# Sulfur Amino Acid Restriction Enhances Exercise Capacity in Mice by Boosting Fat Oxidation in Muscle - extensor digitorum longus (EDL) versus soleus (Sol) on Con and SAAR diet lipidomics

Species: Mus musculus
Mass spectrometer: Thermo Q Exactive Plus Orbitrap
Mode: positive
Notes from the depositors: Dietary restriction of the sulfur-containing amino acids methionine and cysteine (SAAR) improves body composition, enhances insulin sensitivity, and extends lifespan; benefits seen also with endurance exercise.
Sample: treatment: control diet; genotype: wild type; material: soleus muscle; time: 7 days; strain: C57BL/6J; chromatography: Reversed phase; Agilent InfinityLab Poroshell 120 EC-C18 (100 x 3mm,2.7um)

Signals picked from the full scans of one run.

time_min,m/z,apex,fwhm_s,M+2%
6.51,476.321,2.0e6,29,-
6.51,478.300,1.9e6,61,-
6.51,376.211,1.7e6,21,-
6.51,712.410,1.6e6,33,-
6.51,329.195,1.1e6,14,-
6.51,490.337,9.7e5,54,-
6.51,652.389,8.7e5,57,-
6.51,534.363,7.4e5,28,-
6.51,717.409,6.6e5,18,-
6.51,714.426,6.6e5,21,-
6.51,618.384,4.9e5,26,-
6.51,713.378,4.8e5,14,-
6.53,456.279,3.1e6,10,-
6.53,255.158,2.1e6,12,-
6.53,652.353,1.8e6,29,-
6.53,737.355,1.7e6,12,-
6.53,700.410,1.4e6,24,-
6.53,670.400,1.0e6,19,-
6.53,616.353,9.9e5,19,-
6.53,790.442,8.1e5,22,-
6.53,878.458,6.6e5,11,-
6.53,770.452,6.2e5,28,-
6.56,441.208,2.9e6,19,-
6.56,626.374,1.7e6,32,-
6.58,730.384,3.4e6,17,-
6.58,663.319,2.8e6,12,-
6.58,542.316,1.9e6,18,-
6.58,270.148,1.9e6,8,-
6.58,425.213,1.7e6,19,-
6.58,502.337,1.6e6,51,-
6.58,804.421,1.6e6,18,-
6.58,640.389,1.3e6,32,-
6.58,740.441,1.1e6,35,-
6.58,721.361,1.1e6,26,-
6.58,784.431,1.1e6,29,-
6.58,672.343,8.9e5,18,-
6.58,686.394,8.6e5,22,-
6.58,752.442,7.3e5,51,-
6.58,443.224,7.2e5,8,-
6.58,662.410,6.9e5,28,-
6.58,297.169,6.0e5,14,-
6.60,267.158,3.3e6,12,-
6.60,253.179,2.7e6,10,-
6.60,400.268,2.5e6,26,-
6.60,596.363,2.4e6,15,-
6.60,638.337,2.3e6,39,-
6.60,936.499,2.1e6,12,-
6.60,464.248,2.0e6,29,-
6.60,504.279,2.0e6,22,-
6.60,666.405,2.0e6,35,-
6.60,610.342,1.9e6,32,-
6.60,636.358,1.8e6,35,-
6.60,612.358,1.7e6,28,-
6.60,626.337,1.5e6,28,-
6.60,378.247,1.5e6,10,-
6.60,598.306,1.4e6,18,-
6.60,520.275,1.4e6,28,-
6.60,694.400,1.4e6,43,-
6.60,328.211,1.2e6,14,-
6.60,610.379,1.2e6,63,-
6.60,684.379,1.1e6,31,-
6.60,380.227,1.1e6,25,-
6.60,668.384,1.1e6,49,-
6.60,547.214,9.8e5,6,-
6.60,585.287,9.3e5,25,-
6.60,692.384,8.9e5,43,-
6.60,279.158,8.7e5,17,-
6.60,550.285,8.1e5,50,-
6.60,766.421,7.9e5,42,-
6.60,470.310,7.4e5,51,-
6.60,681.388,7.4e5,47,-
6.60,499.289,7.4e5,29,-
6.60,421.262,7.0e5,14,-
6.60,496.311,6.7e5,32,-
6.60,648.358,6.6e5,32,-
6.63,564.337,3.3e6,26,-
6.63,564.300,3.2e6,24,-
6.63,622.342,2.9e6,37,-
6.63,420.222,2.8e6,17,-
6.63,552.301,2.7e6,25,-
6.63,468.279,2.6e6,14,-
6.63,536.306,2.4e6,26,-
6.63,344.242,2.4e6,11,-
6.63,578.316,2.3e6,29,-
6.63,382.242,2.1e6,12,-
6.63,647.324,2.0e6,25,-
6.63,364.232,1.9e6,17,-
6.63,430.279,1.8e6,43,-
6.63,311.221,1.6e6,24,-
6.63,710.395,1.6e6,37,-
6.63,592.332,1.5e6,43,-
6.63,546.327,1.5e6,49,-
6.63,309.205,1.4e6,68,-
6.63,367.211,1.3e6,31,-
6.63,920.505,1.3e6,17,-
6.63,472.326,1.3e6,44,-
6.63,330.227,1.2e6,22,-
6.63,786.410,1.2e6,33,-
6.63,580.296,1.2e6,35,-
6.63,515.284,1.1e6,15,-
